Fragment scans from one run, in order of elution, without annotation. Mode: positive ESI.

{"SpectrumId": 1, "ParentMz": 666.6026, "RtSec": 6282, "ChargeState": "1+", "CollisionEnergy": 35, "mz": [211.086, 220.204, 237.067, 288.897, 445.247, 446.335, 462.095, 473.478, 479.530, 490.288, 492.552, 529.885, 533.704, 534.372, 543.285, 557.468, 564.636, 565.502, 570.484, 583.814, 590.602, 592.209, 596.312, 599.594, 606.716, 610.124, 617.200, 621.720, 633.354, 634.878, 635.506, 638.005, 642.242, 648.250, 649.056, 649.964], "rel_int": [11.18, 22.36, 12.57, 14.59, 28.71, 29.37, 8.56, 18.09, 8.56, 13.82, 61.91, 51.37, 28.42, 21.70, 33.18, 32.40, 47.80, 21.96, 35.67, 58.35, 8.55, 25.98, 44.97, 34.11, 15.25, 9.66, 97.66, 21.70, 60.50, 37.13, 100.00, 30.03, 24.68, 31.05, 64.75, 13.05]}

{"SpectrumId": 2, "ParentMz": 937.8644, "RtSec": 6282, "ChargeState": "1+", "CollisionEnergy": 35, "mz": [294.185, 337.208, 351.096, 357.908, 417.063, 431.275, 435.286, 449.303, 471.442, 488.409, 519.437, 588.405, 603.816, 632.315, 639.388, 666.465, 669.488, 683.459, 685.622, 705.866, 714.244, 726.241, 752.852, 769.342, 772.468, 789.467, 811.173, 828.534, 835.526, 871.482, 879.653, 896.707, 919.716, 920.592], "rel_int": [3.44, 6.82, 6.35, 8.78, 100.00, 33.76, 13.17, 16.77, 7.60, 10.89, 14.75, 9.50, 4.16, 3.08, 7.95, 6.38, 17.93, 5.74, 33.91, 8.00, 16.56, 4.36, 3.99, 4.67, 11.05, 3.35, 4.48, 7.46, 8.70, 7.77, 5.42, 7.38, 10.68, 5.56]}

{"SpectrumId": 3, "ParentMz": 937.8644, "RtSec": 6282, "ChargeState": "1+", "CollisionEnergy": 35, "mz": [341.147, 354.923, 371.208, 417.294, 418.144, 431.048, 432.184, 433.103, 434.976, 436.417, 444.977, 448.428, 579.100, 645.891, 683.417, 686.689, 711.118, 724.943, 797.434, 894.566, 902.313], "rel_int": [7.81, 12.90, 11.55, 68.65, 14.86, 42.07, 100.00, 62.21, 10.47, 15.61, 22.39, 18.38, 5.18, 32.13, 11.82, 91.65, 25.54, 29.54, 40.26, 53.81, 21.79]}

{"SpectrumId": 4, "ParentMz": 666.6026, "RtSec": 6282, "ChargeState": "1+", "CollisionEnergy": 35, "mz": [241.161, 287.344, 328.228, 337.023, 365.139, 389.336, 398.170, 410.714, 425.186, 427.293, 429.290, 439.309, 455.442, 472.359, 483.205, 492.542, 495.594, 510.059, 513.262, 529.485, 530.811, 552.287, 571.009, 575.655, 579.331, 582.413, 583.252, 583.891, 593.539, 596.281, 597.220, 607.424, 618.561, 621.072, 622.052, 649.709], "rel_int": [11.27, 12.42, 6.57, 12.12, 24.76, 22.20, 12.85, 5.17, 32.79, 7.94, 5.46, 15.04, 11.76, 5.91, 14.21, 15.89, 10.36, 43.97, 14.77, 21.91, 20.30, 13.11, 7.68, 5.51, 9.99, 66.46, 9.11, 13.93, 9.22, 89.31, 18.77, 9.91, 9.97, 6.84, 30.88, 100.00]}

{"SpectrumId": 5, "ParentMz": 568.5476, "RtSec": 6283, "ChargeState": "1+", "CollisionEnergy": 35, "mz": [330.329, 523.424, 550.641, 551.721], "rel_int": [9.00, 3.74, 100.00, 15.34]}

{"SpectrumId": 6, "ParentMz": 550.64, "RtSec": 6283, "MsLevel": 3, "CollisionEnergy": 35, "mz": [199.031, 264.529, 295.259, 297.802, 298.452, 299.388, 316.254, 320.248, 452.522, 494.477, 532.717, 534.582, 535.655], "rel_int": [6.34, 5.28, 6.08, 9.88, 38.92, 16.66, 10.03, 4.09, 3.63, 9.64, 3.19, 100.00, 43.65]}

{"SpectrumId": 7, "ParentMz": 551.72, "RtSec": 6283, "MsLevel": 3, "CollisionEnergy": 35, "mz": [174.367, 212.591, 254.028, 271.215, 298.304, 299.356, 312.375, 313.312, 431.630, 533.506, 534.480, 535.567], "rel_int": [3.71, 8.54, 3.71, 5.29, 73.29, 38.94, 29.22, 12.74, 28.20, 18.16, 30.86, 100.00]}

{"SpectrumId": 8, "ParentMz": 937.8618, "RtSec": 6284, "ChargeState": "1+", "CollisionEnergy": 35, "mz": [367.349, 387.123, 399.175, 413.682, 415.168, 416.678, 417.300, 431.110, 435.003, 449.438, 451.431, 458.351, 472.332, 555.726, 607.802, 610.661, 625.662, 626.340, 627.294, 645.260, 669.412, 683.532, 685.626, 699.821, 789.348, 791.497, 794.423, 844.780, 893.737, 901.028, 901.830, 908.584, 919.727, 920.553, 921.779], "rel_int": [4.86, 5.38, 4.86, 5.91, 3.89, 22.88, 100.00, 93.31, 8.83, 7.99, 21.59, 8.12, 7.10, 5.82, 7.19, 6.63, 4.34, 3.60, 9.27, 8.51, 7.67, 7.71, 24.45, 5.69, 3.18, 3.74, 4.87, 5.13, 3.14, 6.70, 3.11, 3.43, 24.04, 6.57, 5.66]}

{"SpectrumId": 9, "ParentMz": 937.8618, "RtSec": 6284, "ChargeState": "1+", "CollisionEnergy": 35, "mz": [367.037, 417.102, 418.232, 431.220, 432.165, 433.227, 435.383, 436.145, 448.944, 450.374, 458.362, 507.598, 537.579, 569.620, 574.604, 650.859, 669.285, 670.348, 671.291, 681.691, 682.537, 685.710, 686.593, 808.468, 902.655, 904.775, 920.759], "rel_int": [3.33, 100.00, 33.15, 65.92, 21.74, 7.48, 5.94, 3.76, 18.20, 3.96, 9.86, 5.85, 3.09, 4.28, 3.90, 6.37, 20.57, 4.06, 3.88, 7.14, 6.09, 29.35, 19.37, 3.17, 3.88, 4.10, 10.53]}

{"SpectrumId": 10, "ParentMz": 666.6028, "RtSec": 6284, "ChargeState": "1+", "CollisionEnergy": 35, "mz": [191.193, 227.057, 237.234, 286.130, 311.267, 321.118, 337.258, 398.307, 453.209, 474.774, 483.220, 491.529, 492.217, 511.332, 538.274, 551.529, 568.599, 577.212, 582.420, 590.449, 592.503, 595.739, 596.655, 598.556, 600.432, 606.889, 607.805, 616.617, 618.503, 623.686, 625.510, 632.824, 633.646, 636.471, 649.436, 650.187], "rel_int": [7.54, 11.41, 13.23, 10.91, 7.07, 21.51, 19.47, 14.56, 7.05, 14.62, 11.67, 13.13, 28.10, 13.82, 7.81, 20.19, 10.45, 8.59, 100.00, 7.79, 10.49, 20.76, 66.26, 13.34, 8.52, 14.54, 15.27, 10.06, 23.95, 11.15, 22.02, 10.63, 37.74, 15.97, 79.35, 30.57]}

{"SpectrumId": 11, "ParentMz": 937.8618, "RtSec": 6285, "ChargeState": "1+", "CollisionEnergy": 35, "mz": [418.177, 419.115, 428.515, 432.943, 434.179, 435.380, 437.306, 463.253, 473.125, 496.501, 562.141, 613.605, 619.366, 628.515, 737.446, 808.441, 839.571, 854.047, 867.677, 895.995, 921.436], "rel_int": [87.89, 74.71, 12.19, 7.76, 20.21, 100.00, 16.74, 39.70, 31.93, 11.75, 34.96, 8.44, 34.06, 13.07, 26.05, 11.72, 20.18, 11.03, 24.45, 32.98, 34.33]}

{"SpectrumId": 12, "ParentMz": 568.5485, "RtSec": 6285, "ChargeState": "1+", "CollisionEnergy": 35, "mz": [523.253, 550.703, 551.694], "rel_int": [3.48, 100.00, 27.59]}

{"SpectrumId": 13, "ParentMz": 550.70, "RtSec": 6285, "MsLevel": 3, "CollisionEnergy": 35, "mz": [210.313, 225.311, 295.341, 296.119, 298.399, 299.433, 312.496, 382.525, 440.839, 532.556, 534.557, 535.724], "rel_int": [4.03, 4.40, 8.11, 5.86, 49.88, 8.93, 5.48, 8.23, 6.26, 5.44, 100.00, 32.98]}

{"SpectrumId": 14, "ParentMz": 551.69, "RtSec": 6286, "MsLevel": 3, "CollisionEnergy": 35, "mz": [171.053, 276.336, 298.544, 299.358, 301.534, 313.462, 358.781, 375.266, 401.571, 533.264, 534.668, 535.704], "rel_int": [11.85, 5.18, 60.50, 69.73, 7.28, 9.58, 9.05, 4.13, 5.53, 34.30, 69.73, 100.00]}

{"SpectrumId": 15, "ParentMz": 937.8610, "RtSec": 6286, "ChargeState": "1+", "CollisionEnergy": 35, "mz": [319.241, 344.417, 417.266, 429.484, 431.113, 432.928, 448.926, 451.208, 472.279, 604.534, 625.741, 669.269, 681.014, 681.627, 684.605, 685.543, 687.313, 746.737, 789.461, 793.808, 827.693, 864.925, 865.748, 869.247, 876.399, 887.203, 888.657], "rel_int": [6.38, 6.75, 100.00, 3.98, 68.16, 6.50, 3.41, 7.09, 3.70, 4.39, 6.92, 7.78, 6.46, 5.98, 7.92, 16.08, 3.59, 3.45, 3.45, 4.09, 3.24, 4.58, 3.80, 4.97, 4.60, 4.17, 5.01]}

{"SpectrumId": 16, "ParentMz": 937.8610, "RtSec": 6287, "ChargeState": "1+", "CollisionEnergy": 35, "mz": [415.459, 417.161, 418.291, 429.305, 431.216, 432.016, 435.170, 449.398, 450.313, 457.210, 487.118, 517.073, 573.675, 598.307, 627.018, 671.352, 681.836, 685.570, 686.749, 694.459, 701.680, 822.717, 920.070, 920.868], "rel_int": [3.69, 100.00, 39.67, 3.99, 45.92, 14.56, 14.99, 9.99, 4.27, 3.94, 4.94, 6.69, 3.38, 3.96, 14.15, 4.68, 4.78, 13.40, 5.29, 3.23, 3.31, 6.28, 4.85, 3.70]}

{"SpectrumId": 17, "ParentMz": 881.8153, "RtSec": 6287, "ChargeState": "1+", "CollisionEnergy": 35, "mz": [247.932, 373.194, 390.206, 393.264, 413.242, 416.971, 447.264, 538.161, 550.419, 561.386, 570.197, 572.583, 581.595, 598.837, 625.677, 639.486, 642.399, 643.299, 655.144, 656.406, 660.808, 696.669, 698.244, 765.587, 777.563, 784.125, 795.582, 796.773, 807.197, 814.106, 821.831, 822.809, 837.818, 853.320, 863.119, 864.063], "rel_int": [20.87, 20.76, 27.17, 9.34, 13.87, 8.86, 50.10, 12.62, 9.06, 27.20, 37.77, 41.31, 17.81, 10.77, 58.50, 23.43, 23.71, 18.44, 26.32, 8.69, 13.32, 24.15, 12.43, 13.72, 8.61, 16.74, 31.27, 16.36, 21.26, 28.39, 11.66, 17.37, 36.77, 13.85, 100.00, 73.73]}

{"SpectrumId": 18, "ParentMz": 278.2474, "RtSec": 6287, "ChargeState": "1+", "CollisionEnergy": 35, "mz": [80.968, 82.996, 90.942, 95.064, 97.980, 101.029, 105.042, 106.982, 108.998, 119.006, 121.097, 122.907, 124.009, 124.899, 125.953, 133.086, 135.171, 137.036, 138.004, 147.153, 149.086, 152.004, 165.065, 180.162, 189.207, 207.168, 210.233, 222.111, 246.134, 250.302, 260.324, 261.243], "rel_int": [3.12, 3.30, 8.50, 40.14, 22.69, 5.90, 16.02, 9.19, 6.89, 18.18, 8.87, 8.97, 10.85, 3.60, 6.92, 37.96, 5.28, 8.30, 4.19, 3.57, 4.28, 12.12, 5.52, 9.38, 24.35, 100.00, 4.97, 6.69, 4.16, 14.40, 25.49, 3.54]}

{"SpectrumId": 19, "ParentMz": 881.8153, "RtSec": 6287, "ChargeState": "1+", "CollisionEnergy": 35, "mz": [271.092, 327.304, 373.169, 379.259, 462.417, 507.746, 518.763, 625.279, 627.627, 657.518, 748.709, 751.945, 779.122, 815.859, 824.858, 847.043, 864.702, 865.714], "rel_int": [21.61, 24.94, 9.26, 29.88, 24.41, 45.51, 28.83, 8.28, 100.00, 61.82, 58.25, 48.78, 48.63, 18.73, 26.42, 43.16, 57.13, 37.33]}

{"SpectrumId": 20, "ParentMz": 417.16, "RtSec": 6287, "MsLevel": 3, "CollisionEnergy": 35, "mz": [118.795, 119.539, 165.098, 179.076, 180.985, 197.144, 205.200, 206.130, 206.763, 233.166, 387.355], "rel_int": [19.35, 42.46, 57.47, 23.43, 21.24, 26.83, 32.20, 11.68, 11.98, 100.00, 26.59]}

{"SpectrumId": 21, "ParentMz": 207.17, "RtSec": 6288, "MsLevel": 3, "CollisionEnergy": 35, "mz": [66.868, 78.981, 95.019, 96.780, 101.130, 107.020, 119.207, 122.955, 133.028, 189.214], "rel_int": [14.01, 9.46, 8.61, 8.05, 18.91, 7.42, 11.21, 26.25, 61.77, 100.00]}

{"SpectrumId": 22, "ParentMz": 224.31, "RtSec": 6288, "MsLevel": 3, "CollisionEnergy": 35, "mz": [136.661], "rel_int": [100.00]}

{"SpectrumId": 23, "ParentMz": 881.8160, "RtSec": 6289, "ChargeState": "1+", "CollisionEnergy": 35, "mz": [295.130, 299.209, 324.291, 361.128, 370.832, 373.230, 385.358, 520.439, 552.477, 566.431, 569.387, 581.384, 610.364, 619.560, 620.165, 625.553, 626.327, 626.960, 629.558, 641.413, 644.577, 655.748, 683.274, 694.549, 705.656, 732.844, 750.507, 760.353, 779.663, 782.638, 796.731, 808.281, 847.439, 863.032, 863.721, 865.133], "rel_int": [15.01, 17.64, 35.06, 18.02, 13.31, 30.27, 24.99, 36.47, 47.22, 34.74, 16.50, 18.36, 52.44, 14.16, 25.05, 19.75, 22.05, 12.71, 39.65, 18.13, 15.52, 22.16, 39.45, 50.24, 13.44, 22.29, 20.40, 13.92, 13.15, 17.61, 21.36, 19.41, 14.06, 100.00, 44.68, 51.27]}

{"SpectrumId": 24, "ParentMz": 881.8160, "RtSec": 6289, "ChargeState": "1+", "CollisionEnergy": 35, "mz": [256.156, 308.128, 411.415, 445.211, 467.703, 493.367, 521.425, 525.492, 550.803, 552.773, 571.606, 573.571, 587.051, 589.404, 596.603, 602.416, 626.303, 643.302, 644.995, 663.685, 665.635, 683.621, 711.659, 752.620, 765.548, 769.302, 778.871, 806.218, 811.257, 815.486, 824.537, 829.450, 833.267, 836.649, 864.398, 871.532], "rel_int": [28.44, 33.23, 30.30, 27.37, 17.25, 36.82, 100.00, 38.92, 38.60, 64.89, 18.87, 20.20, 23.66, 18.31, 29.69, 17.48, 16.77, 20.41, 18.04, 26.90, 17.22, 31.91, 32.45, 44.38, 36.67, 27.37, 17.25, 20.45, 37.01, 21.29, 25.24, 44.48, 70.36, 48.75, 58.64, 17.25]}

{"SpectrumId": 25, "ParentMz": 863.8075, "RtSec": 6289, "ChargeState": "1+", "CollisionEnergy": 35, "mz": [252.032, 285.099, 295.078, 325.302, 369.426, 371.115, 373.250, 383.309, 389.096, 391.129, 406.284, 407.328, 413.928, 469.437, 491.299, 497.442, 611.495, 619.018, 625.509, 626.636, 643.143, 675.465, 685.211, 709.338, 771.810, 796.656], "rel_int": [3.62, 3.20, 3.33, 6.93, 5.22, 14.83, 100.00, 8.15, 7.53, 39.62, 5.96, 4.85, 7.31, 7.71, 4.01, 3.68, 14.36, 4.68, 58.25, 13.43, 11.96, 5.64, 3.18, 4.92, 5.55, 3.32]}

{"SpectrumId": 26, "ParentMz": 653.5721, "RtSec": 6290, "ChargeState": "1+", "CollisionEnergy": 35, "mz": [201.102, 215.097, 218.917, 229.228, 233.055, 319.396, 333.229, 341.174, 350.753, 355.305, 369.362, 371.412, 373.035, 383.382, 389.386, 401.319, 403.293, 406.978, 417.414, 456.801, 457.511, 463.047, 511.480, 525.491, 531.448, 543.347, 543.958, 585.550, 586.742, 593.508, 603.426, 604.485, 611.682, 621.956, 635.424, 637.458], "rel_int": [28.61, 7.57, 14.39, 7.24, 9.32, 9.03, 18.59, 12.93, 10.67, 9.91, 36.33, 11.90, 16.19, 100.00, 40.82, 21.45, 8.58, 18.35, 16.99, 7.11, 42.85, 6.98, 9.32, 38.26, 8.10, 37.74, 10.11, 11.99, 6.67, 20.04, 7.72, 20.53, 7.66, 8.30, 63.23, 11.75]}

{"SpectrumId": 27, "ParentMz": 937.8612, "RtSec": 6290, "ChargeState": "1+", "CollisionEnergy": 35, "mz": [327.096, 379.413, 380.705, 417.289, 418.102, 418.972, 431.083, 432.189, 433.508, 435.318, 436.278, 445.507, 449.121, 459.213, 463.382, 481.288, 521.749, 565.675, 615.488, 685.110, 685.811, 686.514, 687.235, 806.988, 903.215, 911.289, 921.258, 922.036], "rel_int": [10.90, 13.21, 6.33, 94.97, 100.00, 74.80, 38.40, 20.28, 51.07, 11.16, 17.85, 3.13, 15.54, 10.44, 4.36, 11.31, 3.66, 6.35, 8.33, 6.52, 5.21, 19.98, 16.31, 23.18, 3.12, 32.32, 21.28, 22.20]}

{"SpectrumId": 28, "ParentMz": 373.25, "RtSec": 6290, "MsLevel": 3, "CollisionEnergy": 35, "mz": [119.041, 120.980, 137.048, 174.969], "rel_int": [13.85, 100.00, 11.78, 30.59]}

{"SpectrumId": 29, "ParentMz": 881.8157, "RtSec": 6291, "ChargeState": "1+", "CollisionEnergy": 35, "mz": [283.246, 373.251, 374.382, 491.112, 507.180, 509.223, 535.508, 551.815, 571.352, 581.386, 587.557, 596.708, 603.586, 625.483, 629.601, 655.929, 658.418, 674.963, 690.815, 703.463, 739.721, 745.385, 751.757, 768.568, 793.509, 796.991, 807.980, 825.561, 832.713, 835.626, 836.996, 837.889, 849.173, 851.658, 863.875, 867.522], "rel_int": [21.44, 15.32, 10.63, 12.01, 13.20, 11.76, 14.26, 13.79, 11.23, 16.00, 20.75, 27.27, 23.32, 13.61, 12.54, 23.38, 22.63, 25.34, 13.68, 11.79, 30.86, 19.63, 13.82, 31.88, 29.96, 42.46, 15.43, 18.03, 21.88, 23.52, 34.08, 11.65, 16.24, 14.10, 100.00, 10.69]}

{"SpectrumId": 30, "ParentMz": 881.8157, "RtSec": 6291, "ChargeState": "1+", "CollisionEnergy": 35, "mz": [373.205, 387.132, 401.083, 430.264, 499.213, 512.474, 521.407, 542.469, 562.974, 566.475, 569.133, 578.993, 582.314, 592.583, 600.800, 611.139, 625.372, 661.546, 679.089, 681.616, 699.794, 710.766, 746.510, 761.617, 797.591, 799.657, 801.104, 809.242, 814.050, 815.460, 823.533, 829.867, 833.755, 839.692, 848.056, 864.550], "rel_int": [46.00, 14.58, 16.06, 35.74, 18.27, 21.64, 76.07, 29.79, 48.80, 30.98, 52.93, 33.96, 21.31, 31.74, 24.06, 18.30, 26.88, 15.80, 20.25, 41.55, 15.31, 25.73, 25.76, 28.66, 15.89, 18.82, 48.61, 22.55, 19.93, 49.49, 33.69, 15.54, 22.25, 24.56, 16.33, 100.00]}

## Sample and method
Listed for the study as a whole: food metagenome, blank sample
MS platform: LTQ-FT (Thermo Fisher Scientific)
This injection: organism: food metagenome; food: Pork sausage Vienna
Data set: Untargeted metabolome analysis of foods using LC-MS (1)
